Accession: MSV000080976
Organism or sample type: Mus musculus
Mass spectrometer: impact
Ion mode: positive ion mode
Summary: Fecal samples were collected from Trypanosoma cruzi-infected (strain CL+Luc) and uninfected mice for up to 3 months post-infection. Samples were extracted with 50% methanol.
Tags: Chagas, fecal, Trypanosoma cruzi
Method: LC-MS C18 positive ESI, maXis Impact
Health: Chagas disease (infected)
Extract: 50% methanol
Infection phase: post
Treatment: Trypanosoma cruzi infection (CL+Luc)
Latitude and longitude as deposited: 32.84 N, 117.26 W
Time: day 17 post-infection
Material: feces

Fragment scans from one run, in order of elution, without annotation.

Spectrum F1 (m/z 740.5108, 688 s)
- Tall (above 30% of base peak): 740.5112
- Medium (5-30%): 117.0945; 438.2917; 460.3058; 467.3112; 489.3253; 720.8293; 721.1614; 721.4975
- Short (below 5%): 380.2479; 389.2536; 402.2616; 431.2808; 433.2798; 447.2960; 505.3340; 525.3541; 547.3627; 665.4440; 679.4609; 723.4915; 737.5040

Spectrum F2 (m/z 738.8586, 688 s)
- Tall (above 30% of base peak): 721.1631; 735.5048; 735.8409; 736.1725; 736.5067
- Medium (5-30%): 117.0952; 157.1263; 175.1373; 409.2705; 431.2840; 438.2928; 447.2962; 460.3037; 467.3143; 489.3250; 496.3297; 505.3375; 518.3442; 563.3747; 720.8259; 721.4996; 723.4886

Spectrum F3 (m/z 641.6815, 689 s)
- Tall (above 30% of base peak): 641.6823
- Medium (5-30%): 438.2894; 496.3325; 621.4103
- Short (below 5%): 117.0972; 133.0893; 157.1283; 175.1373; 380.2539; 389.2452; 409.2677; 431.2795; 438.7948; 447.2949; 460.3033; 467.3201; 489.3179; 505.3272; 525.3506; 554.3822; 563.3745; 639.3997

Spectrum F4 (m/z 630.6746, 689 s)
- Tall (above 30% of base peak): 630.6748
- Medium (5-30%): 226.9551
- Short (below 5%): 90.9805; 117.0947; 133.0889; 389.2545; 396.2398; 402.2655; 403.2523; 409.2682; 438.2917; 438.7919; 460.3030; 467.3144; 496.3367; 519.3370; 525.3500; 525.8517; 540.8545; 541.3477; 547.3718; 554.3740

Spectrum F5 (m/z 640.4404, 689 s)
- Tall (above 30% of base peak): 349.1887; 371.2407; 389.2525; 407.2268; 409.2672; 438.2820; 438.7942; 447.2888; 467.3160; 489.3330; 496.3302; 497.3261; 505.3320; 518.3518; 525.3488; 534.3420; 554.8857; 583.3968; 636.9364; 637.1888; 637.4351; 638.4330

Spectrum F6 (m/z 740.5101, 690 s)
- Tall (above 30% of base peak): 740.5112
- Medium (5-30%): 431.2834; 489.3244; 720.8289; 737.5016
- Short (below 5%): 117.0945; 389.2541; 402.2643; 409.2704; 433.2787; 438.2915; 447.2954; 460.3039; 467.3109; 496.3307; 505.3380; 518.3461; 547.3654; 665.4428; 679.4601; 721.1630; 723.4883

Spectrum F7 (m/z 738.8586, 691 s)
- Tall (above 30% of base peak): 117.0949; 375.2392; 389.2540; 402.2627; 409.2713; 431.2859; 433.2794; 438.2913; 447.2958; 460.3051; 467.3130; 489.3235; 496.3334; 505.3362; 518.3463; 563.3776; 679.4641; 723.4902; 735.5035; 735.8398; 736.1741; 736.5028

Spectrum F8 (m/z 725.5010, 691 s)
- Tall (above 30% of base peak): 706.1537; 706.4878; 725.5001
- Medium (5-30%): 117.0955; 389.2550; 409.2698; 438.2896; 447.2939; 467.3114; 467.8136; 496.3325; 505.3358; 525.3547; 554.3775; 563.3763; 621.4208; 679.4613; 706.8206; 707.1572; 721.8311; 722.1685; 722.4897

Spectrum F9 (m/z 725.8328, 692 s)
- Tall (above 30% of base peak): 706.1516; 706.4860; 725.8326
- Medium (5-30%): 117.0945; 175.1369; 380.2477; 409.2690; 438.2903; 438.7899; 447.2933; 467.3087; 496.3329; 496.8324; 505.3325; 525.3523; 621.4195; 679.4600; 706.8198; 707.1511
- Short (below 5%): 467.8106; 563.3745; 722.1626

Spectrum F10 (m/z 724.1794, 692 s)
- Tall (above 30% of base peak): 720.8269; 721.1602; 721.4952; 721.8304
- Medium (5-30%): 117.0947; 380.2470; 389.2537; 409.2660; 438.2888; 447.2934; 467.3116; 496.3325; 505.3347; 525.3529; 563.3757; 621.4176; 679.4612; 706.1512; 706.4861; 706.8216; 722.1653; 722.4860

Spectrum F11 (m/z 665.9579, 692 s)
- Tall (above 30% of base peak): 663.4442; 663.6909; 663.9432; 664.1978; 665.9525
- Medium (5-30%): 99.0852; 117.0945; 133.0901; 158.9675; 175.1346; 226.9534; 388.2481; 409.2694; 410.2619; 446.2881; 467.3088; 468.3043; 475.3041; 504.3279; 526.3499; 533.3488; 664.4446

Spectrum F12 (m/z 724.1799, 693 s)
- Tall (above 30% of base peak): 706.1501; 720.8265; 721.1607; 721.4944; 721.8299
- Medium (5-30%): 117.0944; 175.1363; 380.2477; 389.2521; 409.2684; 438.2883; 447.2923; 467.3103; 496.3309; 505.3355; 525.3514; 563.3777; 621.4166; 679.4603; 706.4842; 706.8194; 722.1626
